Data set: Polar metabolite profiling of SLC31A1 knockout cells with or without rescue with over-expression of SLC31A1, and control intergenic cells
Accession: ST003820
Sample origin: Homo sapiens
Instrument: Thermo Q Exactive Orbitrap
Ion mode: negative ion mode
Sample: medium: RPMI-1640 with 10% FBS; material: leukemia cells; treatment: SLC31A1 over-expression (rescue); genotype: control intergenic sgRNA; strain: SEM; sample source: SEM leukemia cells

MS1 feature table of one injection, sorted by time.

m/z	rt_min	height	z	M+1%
442.969	7.05	4.6e5	-	-
752.973	7.06	3.8e6	1	34
760.964	7.06	2.4e6	1	39
173.009	7.06	2.3e6	-	-
782.946	7.06	2.1e6	1	37
774.960	7.06	2.1e6	-	-
389.012	7.06	2.1e6	1	28
117.019	7.06	1.8e6	-	-
116.035	7.06	1.7e6	-	-
744.988	7.06	1.6e6	-	-
378.988	7.06	1.5e6	1	19
91.249	7.06	1.3e6	-	-
567.020	7.06	1.2e6	-	-
318.064	7.06	1.2e6	-	-
291.008	7.06	1.1e6	-	-
368.982	7.06	1.1e6	-	-
153.031	7.06	1.1e6	-	-
537.010	7.06	9.4e5	-	-
255.996	7.06	7.8e5	-	-
142.015	7.06	7.6e5	-	-
150.017	7.06	7.4e5	-	-
129.032	7.06	7.3e5	-	-
309.047	7.06	7.1e5	-	-
342.983	7.06	6.6e5	-	-
324.019	7.06	6.3e5	-	-
232.006	7.06	6.0e5	-	-
319.048	7.06	5.7e5	-	-
275.041	7.06	5.6e5	-	-
348.074	7.06	5.3e5	-	-
297.009	7.06	5.2e5	-	-
462.923	7.06	5.1e5	-	-
569.977	7.06	5.0e5	-	-
466.003	7.06	4.9e5	-	-
364.059	7.06	4.9e5	-	-
728.993	7.06	4.3e5	-	-
651.091	7.06	3.7e5	1	52
632.998	7.06	3.5e5	-	-
330.040	7.06	3.4e5	-	-
152.035	7.06	3.2e5	-	-
595.976	7.08	2.8e6	1	31
349.059	7.08	8.0e5	-	-
395.063	7.08	6.1e5	-	-
559.034	7.08	5.4e5	-	-
557.019	7.08	4.2e5	-	-
138.020	7.08	3.8e6	-	-
241.021	7.08	3.0e6	1	12
139.999	7.08	2.9e6	-	-
87.009	7.08	2.6e6	-	-
291.053	7.08	1.7e6	-	-
140.986	7.08	1.3e6	-	-
292.011	7.08	1.3e6	1	15
162.041	7.08	1.2e6	-	-
119.035	7.08	1.2e6	-	-
124.992	7.08	1.2e6	-	-
99.009	7.08	1.0e6	-	-
229.959	7.08	1.0e6	-	-
122.007	7.08	1.0e6	-	-
359.002	7.08	9.8e5	-	-
125.036	7.08	9.1e5	-	-
130.015	7.08	7.5e5	-	-
201.041	7.08	7.4e5	-	-
245.971	7.08	7.2e5	-	-
183.041	7.08	7.0e5	-	-
235.046	7.08	6.9e5	-	-
215.020	7.08	6.7e5	-	-
123.020	7.08	6.6e5	-	-
183.013	7.08	6.6e5	-	-
74.025	7.08	6.6e5	-	-
203.068	7.08	6.5e5	-	-
199.991	7.08	6.4e5	-	-
337.059	7.08	6.3e5	-	-
229.036	7.08	6.1e5	-	-
387.977	7.08	5.6e5	-	-
97.041	7.08	5.4e5	-	-
377.074	7.08	5.2e5	-	-
307.048	7.08	5.0e5	-	-
421.015	7.08	4.9e5	-	-
139.015	7.08	4.7e5	-	-
234.062	7.08	4.6e5	-	-
154.996	7.08	4.3e5	-	-
207.051	7.08	3.9e5	-	-
185.057	7.08	3.7e5	-	-
402.947	7.08	3.6e5	-	-
586.993	7.08	3.3e5	-	-
150.002	7.11	2.0e6	-	-
167.005	7.11	1.6e6	-	-
230.048	7.11	1.6e6	1	21
197.031	7.11	1.4e6	-	-
172.025	7.11	8.1e5	-	-
217.035	7.11	7.9e5	-	-
520.964	7.11	7.3e5	-	-
185.987	7.11	6.7e5	-	-
296.476	7.11	6.2e5	-	-
101.025	7.11	6.2e5	-	-
123.015	7.11	5.9e5	-	-
263.041	7.11	4.9e5	-	-
171.067	7.11	3.9e5	-	-
229.051	7.11	3.8e5	-	-
277.037	7.14	3.4e6	1	11
247.027	7.14	2.4e6	-	-
527.008	7.14	1.6e6	1	42
534.995	7.14	1.1e6	-	-
231.032	7.14	7.6e5	-	-
381.970	7.14	6.9e5	-	-
276.041	7.14	6.1e5	-	-
154.015	7.14	6.1e5	-	-
317.033	7.14	5.5e5	-	-
246.031	7.14	4.7e5	-	-
237.487	7.14	4.4e5	-	-
630.982	7.14	4.3e5	1	32
553.987	7.14	4.2e5	-	-
251.997	7.15	4.9e5	-	-
274.481	7.15	4.2e5	-	-
160.014	7.16	2.5e6	-	-
174.041	7.16	2.2e6	-	-
554.984	7.16	1.7e6	1	33
101.005	7.16	8.7e5	-	-
323.976	7.16	6.5e5	-	-
304.048	7.16	5.7e5	-	-
178.983	7.16	5.5e5	-	-
353.036	7.16	3.2e5	-	-
139.023	7.16	3.1e5	-	-
363.038	7.19	3.7e6	1	14
321.019	7.19	5.7e5	-	-
197.977	7.19	3.6e5	-	-
260.935	7.19	3.4e5	-	-
71.014	7.21	3.6e6	-	-
387.938	7.21	2.5e6	1	17
192.052	7.21	1.6e6	-	-
362.042	7.21	9.5e5	-	-
198.934	7.21	9.1e5	-	-
557.986	7.21	8.4e5	-	-
427.000	7.21	8.2e5	-	-
362.054	7.21	7.9e5	-	-
333.028	7.21	7.8e5	-	-
161.002	7.21	6.5e5	-	-
391.994	7.21	6.2e5	-	-
345.008	7.21	5.9e5	-	-
442.959	7.21	5.9e5	1	13
216.945	7.21	5.4e5	-	-
88.004	7.21	5.1e5	-	-
94.030	7.21	4.9e5	-	-
270.007	7.21	4.8e5	-	-
342.961	7.21	4.6e5	-	-
170.995	7.21	3.2e5	-	-
163.013	7.24	7.4e5	-	-
221.007	7.24	3.7e5	-	-
182.991	7.24	3.4e5	-	-
259.027	7.27	1.6e6	1	8
151.026	7.27	1.1e6	-	-
361.023	7.27	9.3e5	1	11
660.957	7.27	9.2e5	-	-
243.932	7.27	5.5e5	-	-
258.030	7.27	5.4e5	-	-
316.740	7.27	5.1e5	-	-
135.030	7.27	5.1e5	-	-
327.959	7.27	4.4e5	-	-
525.011	7.27	4.1e5	-	-
80.012	7.27	3.6e5	-	-
558.979	7.27	3.2e5	-	-
556.982	7.29	3.6e6	-	-
387.822	7.29	2.0e6	1	9
304.036	7.29	1.3e6	-	-
215.838	7.29	1.6e6	-	-
217.836	7.29	7.8e5	-	-
226.830	7.29	6.1e5	-	-
522.878	7.29	5.5e5	-	-
330.027	7.29	4.3e5	-	-
341.044	7.31	5.2e5	-	-
204.051	7.32	2.4e6	-	-
160.025	7.32	1.2e6	-	-
333.058	7.32	1.1e6	1	11
360.972	7.32	1.1e6	1	13
155.046	7.32	7.4e5	-	-
167.994	7.32	4.3e5	-	-
169.008	7.32	4.3e5	-	-
216.993	7.32	3.1e5	-	-
233.030	7.35	3.0e6	-	-
245.039	7.35	2.1e6	-	-
335.015	7.35	1.1e6	1	19
372.971	7.35	3.2e5	-	-
299.006	7.35	3.1e5	-	-
758.967	7.37	3.9e6	-	-
495.893	7.37	3.7e6	-	-
261.980	7.37	3.4e6	-	-
228.013	7.37	2.8e6	-	-
87.885	7.37	2.8e6	-	-
181.992	7.37	2.6e6	-	-
110.991	7.37	2.5e6	-	-
274.001	7.37	2.2e6	-	-
269.039	7.37	2.1e6	-	-
398.956	7.37	2.0e6	-	-
196.979	7.37	1.8e6	-	-
98.743	7.37	1.8e6	-	-
321.985	7.37	1.8e6	-	-
87.883	7.37	1.7e6	-	-
277.995	7.37	1.6e6	-	-
626.953	7.37	1.4e6	-	-
185.969	7.37	1.2e6	-	-
277.944	7.37	1.2e6	-	-
